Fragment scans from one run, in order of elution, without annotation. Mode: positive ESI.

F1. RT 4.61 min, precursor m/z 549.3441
123.043 4
299.176 50
300.184 100
301.188 15
424.257 11
425.266 25
426.274 4
547.324 6
549.347 38

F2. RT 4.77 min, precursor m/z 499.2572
231.089 5
251.096 8
257.110 3
267.122 3
269.106 39
270.109 6
287.117 62
288.119 9
305.128 100
306.133 14
323.139 9
386.271 4
404.282 3
499.256 14

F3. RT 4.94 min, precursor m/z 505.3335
95.090 4
107.086 5
125.094 6
133.103 9
145.103 4
147.115 5
159.120 7
161.136 4
173.132 7
181.084 4
187.150 5
189.164 4
209.084 5
251.180 4
321.065 4
378.234 4
487.334 4
503.294 7
503.340 4
505.337 100

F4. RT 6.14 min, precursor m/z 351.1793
119.087 3
235.100 3
293.135 16
297.041 100
298.043 9
351.179 14

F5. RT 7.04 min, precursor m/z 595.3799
123.043 12
137.062 6
193.088 7
197.077 6
223.095 6
237.110 7
253.107 5
254.149 6
283.115 8
293.138 9
293.179 6
295.153 7
325.161 6
338.104 5
355.210 5
461.258 5
469.259 5
479.207 5
565.254 6
593.389 8
595.381 100

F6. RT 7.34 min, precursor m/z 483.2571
107.087 4
121.100 6
123.042 12
139.006 4
155.011 4
165.052 7
179.071 6
181.082 5
209.080 5
209.119 5
235.131 6
237.111 16
251.131 6
253.139 6
269.104 5
277.141 4
283.119 4
293.138 5
295.155 12
309.126 5
309.170 5
345.231 5
481.234 5
481.280 4
481.363 100

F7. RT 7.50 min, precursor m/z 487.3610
123.043 4
123.081 3
133.102 15
134.106 3
137.059 5
139.080 2
147.080 3
149.099 4
181.086 3
197.083 4
209.080 4
235.135 6
271.117 3
305.152 2
484.311 3
485.243 2
485.341 4
487.361 100

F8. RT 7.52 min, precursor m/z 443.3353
123.043 13
123.081 5
135.118 6
137.058 5
161.134 5
177.167 3
179.068 5
181.089 4
193.086 5
195.096 3
197.077 3
237.108 3
251.126 4
252.128 3
253.102 2
269.136 2
271.123 3
293.103 2
441.248 3
443.333 100

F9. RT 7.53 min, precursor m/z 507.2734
123.040 7
181.083 5
209.080 11
223.095 6
251.130 6
295.151 7
465.335 7
505.246 6
505.340 6
507.270 100

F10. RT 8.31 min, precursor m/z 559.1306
123.044 11
125.021 6
156.980 4
158.965 6
181.084 7
197.081 11
209.117 6
223.097 7
237.111 10
241.101 4
251.131 5
255.114 8
267.122 6
283.111 4
295.145 5
301.215 5
309.168 6
311.145 7
313.151 5
351.169 4
353.197 5
557.293 7
557.390 5
559.132 100

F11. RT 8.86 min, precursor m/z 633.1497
123.042 9
137.058 2
139.078 2
177.089 3
181.084 9
184.890 2
193.084 3
195.100 5
196.100 2
209.082 4
223.096 3
235.130 3
237.107 4
239.101 2
245.077 3
249.095 2
277.109 3
285.012 3
293.136 4
309.158 3
311.145 5
313.164 3
327.141 6
329.241 4
355.072 2
357.068 5
369.189 4
633.150 100

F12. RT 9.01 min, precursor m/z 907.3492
123.040 5
177.090 4
181.087 4
195.100 5
197.077 8
211.095 4
226.952 6
237.106 6
295.157 5
903.594 5
905.460 5
907.353 100

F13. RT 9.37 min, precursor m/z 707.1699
123.046 2
137.060 3
179.070 3
181.084 6
195.096 2
197.081 4
200.954 2
209.080 4
211.094 3
216.922 3
223.092 3
224.066 2
233.116 2
235.132 2
237.115 2
271.115 3
295.153 5
301.067 2
307.159 2
323.154 2
341.157 3
357.067 2
369.188 2
370.192 3
397.181 2
423.229 2
705.351 3
707.167 100

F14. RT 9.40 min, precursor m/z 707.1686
123.043 23
137.059 7
179.071 5
183.062 7
184.891 8
195.099 6
197.080 7
198.081 7
209.080 12
223.096 9
237.111 13
271.115 6
295.153 10
311.153 8
333.169 6
341.167 9
349.201 7
351.176 12
357.142 6
365.198 7
367.169 10
381.187 8
407.200 8
409.221 7
441.237 6
705.383 23
705.516 7
707.168 100

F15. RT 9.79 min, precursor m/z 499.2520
123.042 97
137.060 39
158.966 19
165.053 20
177.088 19
179.069 47
179.104 14
181.084 73
193.082 35
195.100 71
197.080 25
209.081 16
223.096 30
235.134 33
237.110 100
251.127 39
253.142 21
255.123 16
267.122 17
295.152 52
309.167 36
311.148 17
325.167 14
367.174 17
369.187 25
497.235 22
497.274 30
499.250 26

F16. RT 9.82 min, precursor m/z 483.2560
123.042 51
137.059 22
163.072 21
165.052 17
177.090 18
179.069 39
179.107 17
181.086 48
193.084 23
195.099 31
197.077 30
209.080 31
209.117 16
223.096 25
235.133 33
237.112 100
239.093 16
239.127 14
251.125 27
253.139 15
277.142 17
293.134 28
295.151 46
296.159 16
297.134 17
351.179 13
481.267 28
483.257 27

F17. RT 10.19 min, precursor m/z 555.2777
123.043 100
137.057 37
163.074 19
181.085 41
193.085 37
195.100 35
196.104 18
197.080 32
209.079 30
211.094 18
221.115 18
223.095 25
235.131 28
237.111 92
239.091 27
251.125 30
253.108 16
265.108 21
267.123 17
277.141 17
295.152 44
309.165 23
311.148 30
351.178 18
353.195 16
369.191 17
553.294 22
555.277 24

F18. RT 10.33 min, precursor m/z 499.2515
123.043 73
137.058 26
158.967 24
163.074 16
177.089 15
179.069 34
181.083 53
193.084 21
195.100 54
197.078 28
209.081 19
211.094 18
223.096 27
226.953 17
235.131 24
237.111 100
251.126 33
253.105 25
255.122 15
293.178 15
295.152 42
309.168 22
311.148 23
325.160 17
367.172 17
369.187 19
497.273 19
499.248 20

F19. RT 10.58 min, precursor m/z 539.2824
123.043 51
137.060 27
163.073 21
177.087 22
179.068 34
179.104 28
181.084 62
193.085 47
195.100 61
197.080 22
200.953 24
209.080 22
219.101 20
221.116 24
223.095 20
235.134 33
237.111 100
251.127 67
277.142 20
279.121 23
282.281 48
293.138 34
295.152 84
351.178 29
353.192 20
537.263 26
537.305 26
539.281 52

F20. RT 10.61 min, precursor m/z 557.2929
123.043 100
137.059 63
158.965 24
177.089 22
179.068 28
181.083 66
193.085 30
195.100 58
197.080 44
209.081 33
221.115 22
223.097 28
226.953 34
235.133 26
237.110 79
239.125 22
251.125 45
253.105 23
255.121 22
267.122 28
293.137 29
295.149 31
309.170 34
311.146 34
367.173 25
367.210 20
555.310 26
557.297 39

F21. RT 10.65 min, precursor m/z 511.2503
121.064 22
123.043 100
132.990 14
137.058 28
163.075 19
165.054 21
175.035 19
179.069 32
181.085 31
195.100 36
209.079 37
221.115 17
223.096 24
235.132 19
237.111 55
239.090 20
251.092 20
251.129 32
253.143 21
267.120 31
277.142 18
295.154 28
307.153 15
309.169 17
323.147 21
325.163 23
381.188 17
509.274 29

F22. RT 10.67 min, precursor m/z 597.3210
123.043 39
137.059 24
158.964 24
179.068 21
181.086 51
193.084 38
195.099 27
197.077 25
209.079 31
221.117 16
223.098 23
226.953 36
235.134 25
237.111 77
251.128 30
279.120 19
293.138 20
293.172 18
295.153 100
307.154 20
311.143 25
323.149 36
335.182 17
351.175 23
595.270 18
595.310 38
595.374 22
597.322 29

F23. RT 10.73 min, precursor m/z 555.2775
123.043 100
137.057 26
158.966 24
165.053 23
177.091 37
179.069 46
181.084 58
193.084 40
195.100 60
197.079 32
209.079 48
211.094 24
223.096 32
226.954 26
235.131 39
237.110 92
251.126 55
253.105 24
253.144 24
267.124 32
293.138 26
295.153 65
309.164 34
311.147 54
351.175 28
353.190 25
425.213 28
553.299 47

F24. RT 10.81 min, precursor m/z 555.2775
123.043 93
137.058 37
163.075 26
177.090 34
179.069 49
181.085 75
193.084 44
195.099 68
197.078 36
209.080 46
216.923 25
223.098 24
226.952 28
235.132 26
237.111 100
251.126 55
255.120 26
265.103 24
293.132 22
295.151 68
307.152 23
309.168 24
311.147 32
325.164 22
367.207 30
553.266 34
553.294 28
555.276 28

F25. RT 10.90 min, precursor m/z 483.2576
121.064 17
123.044 80
137.059 28
163.073 16
165.052 17
177.090 19
179.070 51
179.106 20
181.085 40
193.083 26
195.100 57
209.079 20
209.116 18
221.118 20
223.095 21
235.131 30
237.111 100
238.119 18
251.125 33
279.118 16
293.136 17
295.153 71
309.129 16
351.179 16
353.190 14
481.242 28
481.286 21
483.257 25

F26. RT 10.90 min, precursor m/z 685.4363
123.042 4
137.059 4
179.069 2
181.085 2
193.086 3
195.100 2
197.085 2
209.080 3
216.924 3
226.953 4
237.113 4
251.127 2
255.118 3
295.155 3
309.131 2
311.147 4
323.147 3
325.161 3
335.187 2
341.157 2
351.182 2
369.185 3
381.191 3
383.164 2
385.187 4
397.190 2
683.365 2
685.438 100

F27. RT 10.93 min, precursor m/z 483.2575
121.063 12
123.043 51
137.057 17
177.089 11
179.068 29
181.084 33
193.085 23
195.100 31
197.080 12
209.079 15
221.116 15
223.095 24
235.133 29
237.111 100
239.089 12
251.128 17
253.103 11
253.141 11
277.146 11
293.142 16
293.168 12
295.153 51
309.168 15
311.147 14
351.180 16
353.198 14
481.248 25
483.251 22

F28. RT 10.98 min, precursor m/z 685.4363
123.043 2
137.059 2
181.084 1
193.087 1
195.101 1
197.079 1
207.101 1
209.077 1
223.097 1
237.111 2
239.093 1
251.121 1
253.106 1
255.124 1
267.119 1
295.151 1
309.171 1
311.146 1
323.145 1
325.163 1
329.160 1
341.159 1
367.173 1
369.188 1
379.172 1
381.188 1
385.185 1
685.436 100

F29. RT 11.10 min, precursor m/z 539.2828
121.064 22
123.044 100
137.057 20
177.089 26
179.071 22
181.085 33
193.085 28
195.100 54
197.079 41
200.952 22
209.078 30
211.090 16
221.116 22
235.130 29
237.111 96
251.126 28
253.142 22
255.117 17
267.122 26
277.141 21
282.279 21
293.135 21
295.153 52
309.167 35
351.179 23
353.192 25
537.275 27
539.285 44

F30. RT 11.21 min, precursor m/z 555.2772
123.043 95
137.058 22
158.965 30
179.071 25
181.085 68
193.084 36
195.099 46
197.080 37
209.078 17
221.115 18
226.951 22
235.130 20
237.111 100
239.127 17
251.091 17
251.126 38
255.119 23
277.145 19
293.175 18
295.155 46
307.155 19
309.133 19
309.165 16
311.147 27
353.195 19
365.192 18
553.295 29
555.281 25

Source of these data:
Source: Ceratotherium simum simum
Mass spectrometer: maXis
Study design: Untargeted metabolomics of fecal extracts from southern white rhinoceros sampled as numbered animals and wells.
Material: feces
Method: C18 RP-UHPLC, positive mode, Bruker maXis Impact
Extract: methanol
Study: SD Zoo - TheWilds - Maxis
Keywords: Rhino, fecal
